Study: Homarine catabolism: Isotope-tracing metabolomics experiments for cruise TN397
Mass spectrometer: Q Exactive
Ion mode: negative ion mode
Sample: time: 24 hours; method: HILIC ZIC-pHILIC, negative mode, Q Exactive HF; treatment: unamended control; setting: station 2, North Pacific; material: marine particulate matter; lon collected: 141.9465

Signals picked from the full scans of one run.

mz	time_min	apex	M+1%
150.067	22.82	2.6e5	-
133.051	22.82	2.3e5	-
157.051	22.82	2.1e5	-
137.035	22.82	1.8e5	-
119.024	22.82	1.7e5	-
160.051	22.82	1.7e5	-
159.067	22.82	1.7e5	-
116.024	22.82	1.6e5	-
147.067	22.82	1.5e5	-
89.013	22.82	1.4e5	-
189.078	22.82	1.3e5	-
187.062	22.82	1.2e5	-
123.019	22.82	1.1e5	-
172.062	22.82	9.9e4	-
173.046	22.82	9.6e4	-
177.078	22.82	9.5e4	-
144.056	22.82	9.1e4	-
186.078	22.82	9.1e4	-
146.072	22.82	8.9e4	-
202.073	22.82	8.2e4	-
142.040	22.82	8.1e4	-
201.078	22.82	7.1e4	-
158.035	22.82	7.0e4	-
147.030	22.82	7.0e4	-
188.057	22.82	6.4e4	-
132.019	22.82	6.2e4	-
68.024	22.82	6.1e4	-
216.089	22.82	5.6e4	-
176.046	22.82	5.6e4	-
135.067	22.82	5.5e4	-
119.060	22.82	5.5e4	-
184.062	22.82	5.4e4	-
96.019	22.82	5.3e4	-
159.031	22.82	4.7e4	-
115.029	22.82	4.6e4	-
61.010	22.83	1.1e5	-
210.059	22.83	9.4e4	-
61.001	22.85	1.6e5	-
213.074	22.89	7.1e4	-
122.035	22.91	5.6e5	-
76.003	22.91	1.6e5	-
214.081	22.91	7.3e4	-
190.073	22.91	6.8e4	-
158.046	22.91	5.1e4	-
61.009	22.94	8.9e4	-
61.027	22.94	7.5e4	-
122.035	23.00	4.6e5	-
120.019	23.00	1.1e5	-
147.030	23.02	5.0e4	-
149.035	23.02	4.9e4	-
61.010	23.07	7.0e4	-
66.009	23.08	5.0e5	-
86.024	23.08	4.7e5	-
152.046	23.08	1.9e5	-
96.008	23.08	1.6e5	-
94.004	23.08	1.2e5	-
98.035	23.08	1.2e5	-
61.017	23.10	2.9e5	-
88.003	23.10	1.6e5	-
207.953	23.10	6.4e4	-
61.004	23.11	1.1e5	-
94.992	23.13	2.5e5	-
115.075	23.16	2.8e5	-
190.974	23.16	1.4e5	-
61.017	23.19	4.5e5	-
61.027	23.21	7.4e4	-
134.981	23.22	1.3e5	-
191.975	23.22	5.7e4	-
132.983	23.24	4.4e5	-
122.035	23.24	3.8e5	-
133.984	23.24	1.3e5	-
213.074	23.24	6.4e4	-
190.918	23.24	5.2e4	-
61.037	23.24	4.7e4	-
76.990	23.26	3.2e5	-
61.009	23.26	1.0e5	-
208.950	23.26	7.9e4	-
122.035	23.35	4.5e5	-
61.027	23.35	7.3e4	-
192.972	23.35	5.5e4	-
61.004	23.38	8.0e4	-
86.024	23.43	4.4e5	-
122.035	23.45	4.7e5	-
99.019	23.45	3.3e5	-
116.928	23.51	2.8e5	-
129.030	23.53	9.9e4	-
143.045	23.53	5.8e4	-
122.035	23.54	5.8e5	-
228.070	23.56	4.9e4	-
115.050	23.56	4.8e4	-
97.040	23.62	4.3e5	-
105.045	23.62	3.5e5	-
78.958	23.64	5.7e4	-
75.008	23.65	4.6e5	-
87.008	23.65	2.7e5	-
101.060	23.65	2.2e5	-
81.045	23.67	3.5e5	-
99.019	23.69	4.6e5	-
61.002	23.70	2.3e5	-
119.060	23.72	5.0e4	-
90.009	23.73	2.6e5	-
108.039	23.73	4.6e4	-
125.035	23.75	4.9e5	-
75.008	23.76	6.0e5	-
94.992	23.78	3.1e5	-
93.008	23.78	2.8e5	-
149.962	23.78	7.9e4	-
227.057	23.78	5.8e4	-
106.016	23.78	4.8e4	-
111.019	23.79	4.7e5	-
61.027	23.79	8.3e4	-
97.040	23.81	5.2e5	-
75.008	23.84	5.9e5	-
105.045	23.84	3.6e5	-
61.009	23.84	1.2e5	-
61.036	23.84	9.3e4	-
187.930	23.84	5.5e4	-
117.045	23.84	5.0e4	-
109.015	23.84	4.6e4	-
96.056	23.86	1.2e5	-
80.024	23.86	5.0e4	-
142.025	23.86	4.9e4	-
157.011	23.87	6.0e4	-
142.040	23.87	5.4e4	-
125.035	23.89	5.9e5	8
96.008	23.89	4.1e5	-
101.023	23.89	2.2e5	-
61.004	23.89	9.0e4	-
128.009	23.89	5.6e4	-
83.032	23.89	5.6e4	-
108.039	23.89	4.7e4	-
61.017	23.90	5.7e5	-
61.010	23.90	9.9e4	-
174.941	23.90	5.4e4	-
99.019	23.94	5.8e5	-
164.082	23.94	5.7e4	-
83.993	23.94	5.3e4	-
61.017	23.95	4.2e5	-
207.088	23.97	4.7e4	-
113.035	23.98	5.3e5	-
102.055	23.98	9.0e4	-
61.036	23.98	8.8e4	-
93.045	23.98	5.8e4	-
68.024	23.98	5.1e4	-
61.027	24.00	7.9e4	-
99.055	24.02	6.5e4	-
153.041	24.02	4.6e4	-
132.983	24.03	3.3e5	-
207.052	24.03	4.9e4	-
111.019	24.06	5.3e5	-
105.045	24.06	4.2e5	-
91.039	24.06	8.5e4	-
227.057	24.06	5.2e4	-
133.051	24.08	2.1e5	-
169.061	24.08	5.6e4	-
124.039	24.09	7.5e4	-
85.003	24.11	2.8e5	-
94.040	24.14	6.4e4	-
213.073	24.14	5.8e4	-
91.021	24.16	2.0e5	-
140.034	24.16	5.2e4	-
123.030	24.17	7.2e4	-
116.024	24.19	1.8e5	-
94.040	24.19	6.6e4	-
162.078	24.19	5.2e4	-
138.914	24.19	5.1e4	-
82.040	24.20	4.5e5	-
124.014	24.20	1.1e5	-
123.008	24.20	4.6e4	-
190.918	24.22	4.9e4	-
171.041	24.22	4.8e4	-
80.024	24.24	6.2e4	-
61.003	24.25	2.0e5	-
81.045	24.27	5.0e5	-
115.029	24.27	5.6e4	-
124.051	24.28	5.0e5	-
105.045	24.28	5.0e5	-
120.056	24.28	3.5e5	-
115.014	24.28	1.8e5	-
139.014	24.28	1.2e5	-
159.030	24.28	8.9e4	-
103.003	24.28	7.6e4	-
173.083	24.28	5.7e4	-
195.052	24.28	5.2e4	-
150.067	24.30	3.3e5	-
198.078	24.31	5.3e4	-
61.009	24.33	1.2e5	-
165.041	24.33	1.2e5	-
75.019	24.33	6.0e4	-
153.041	24.33	5.1e4	-
117.045	24.33	5.1e4	-
192.041	24.33	4.7e4	-
61.005	24.35	1.1e5	-
219.089	24.35	4.8e4	-
76.990	24.36	2.9e5	-
61.998	24.38	1.1e5	-
172.062	24.38	6.2e4	-
124.003	24.38	5.2e4	-
135.055	24.39	1.3e5	-
61.027	24.39	8.0e4	-
209.068	24.39	6.1e4	-
67.029	24.41	2.4e5	-
120.019	24.41	2.0e5	-
128.034	24.41	1.7e5	-
143.045	24.41	1.5e5	-
137.046	24.41	1.3e5	-
79.029	24.41	1.1e5	-
90.019	24.41	7.5e4	-
165.078	24.41	5.9e4	-
153.030	24.42	1.4e5	-
61.988	24.42	6.8e4	-
232.084	24.42	5.8e4	-
147.056	24.42	4.9e4	-
110.035	24.44	5.8e5	-
122.043	24.44	5.6e4	-
208.950	24.45	5.1e4	-
82.016	24.45	4.6e4	-
192.077	24.47	6.6e4	-
142.025	24.47	5.2e4	-
71.013	24.49	1.5e5	-
160.062	24.49	5.4e4	-
76.990	24.50	2.6e5	-
138.914	24.50	6.1e4	-
106.016	24.50	5.3e4	-
61.004	24.52	1.0e5	-
99.044	24.52	5.3e4	-
77.013	24.52	4.9e4	-
112.985	24.53	4.6e4	-
96.032	24.55	6.2e4	-
87.008	24.56	4.3e5	-
112.014	24.56	1.0e5	-
218.068	24.56	5.9e4	-
61.996	24.58	5.1e5	-
96.019	24.58	1.1e5	-
109.003	24.58	9.5e4	-
115.006	24.59	5.0e4	-
172.051	24.59	4.8e4	-
115.075	24.63	3.4e5	-
61.010	24.63	9.2e4	-
88.003	24.64	3.0e5	-
61.036	24.69	8.3e4	-
61.011	24.69	4.7e4	-
100.039	24.70	2.3e5	-
61.002	24.70	1.5e5	-
99.055	24.70	7.2e4	-
80.024	24.72	5.2e4	-
91.021	24.74	1.6e5	-
198.078	24.75	5.0e4	-
76.990	24.77	2.6e5	-
106.016	24.77	5.1e4	-
119.061	24.77	5.0e4	-
84.008	24.80	3.5e5	-
127.050	24.80	3.2e5	-
98.035	24.80	2.5e5	-
94.004	24.80	2.4e5	-
117.018	24.80	1.1e5	-
103.014	24.80	7.1e4	-
165.030	24.80	6.1e4	-
80.024	24.81	6.4e4	-
112.027	24.81	5.4e4	-
110.035	24.83	5.6e5	-
140.046	24.83	4.5e5	-
111.055	24.83	3.7e5	-
102.019	24.83	2.2e5	-
154.025	24.83	8.9e4	-
153.066	24.83	6.1e4	-
84.044	24.83	4.8e4	-
84.021	24.83	4.6e4	-
69.008	24.84	6.0e5	-
137.035	24.84	5.6e5	-
93.008	24.84	5.5e5	-
81.045	24.84	5.2e5	-
72.992	24.84	4.8e5	-
119.024	24.84	4.4e5	-
145.051	24.84	3.9e5	-
76.003	24.84	3.6e5	-
110.024	24.84	3.0e5	-
101.035	24.84	2.8e5	-
120.019	24.84	2.3e5	-
129.030	24.84	2.3e5	-
112.003	24.84	1.8e5	-
151.051	24.84	1.8e5	-
127.014	24.84	1.5e5	-
126.019	24.84	1.3e5	-
102.055	24.84	1.2e5	-
88.039	24.84	8.0e4	-
171.041	24.84	6.2e4	-
172.051	24.84	5.6e4	-
196.072	24.84	4.8e4	-
108.039	24.84	4.7e4	-
61.017	24.86	4.8e5	-
152.046	24.86	4.5e5	-
123.019	24.86	3.6e5	-
100.003	24.86	3.3e5	-
126.030	24.86	2.3e5	-
117.020	24.86	9.5e4	-
189.041	24.86	5.7e4	-
192.972	24.86	4.8e4	-
186.078	24.86	4.8e4	-
105.045	24.88	4.8e5	-
128.034	24.88	2.0e5	-
89.013	24.88	1.6e5	-
69.016	24.88	1.3e5	-
163.051	24.88	6.2e4	-
218.068	24.88	5.2e4	-
114.019	24.89	4.7e5	-
85.003	24.89	3.9e5	-
94.029	24.89	3.3e5	-
141.030	24.89	2.6e5	-
112.039	24.89	2.4e5	-
68.024	24.89	6.8e4	-
192.077	24.89	5.7e4	-
159.040	24.89	4.9e4	-
123.055	24.91	3.6e5	-
99.008	24.91	8.9e4	-
128.009	24.91	7.2e4	-
73.028	24.92	2.2e5	-
112.984	24.92	4.8e4	-
115.014	24.94	1.7e5	-
72.008	24.95	3.4e5	-
112.998	24.95	2.3e5	-
97.003	24.95	1.9e5	-
112.003	24.95	1.2e5	-
115.050	24.95	9.7e4	-
130.014	24.95	7.3e4	-
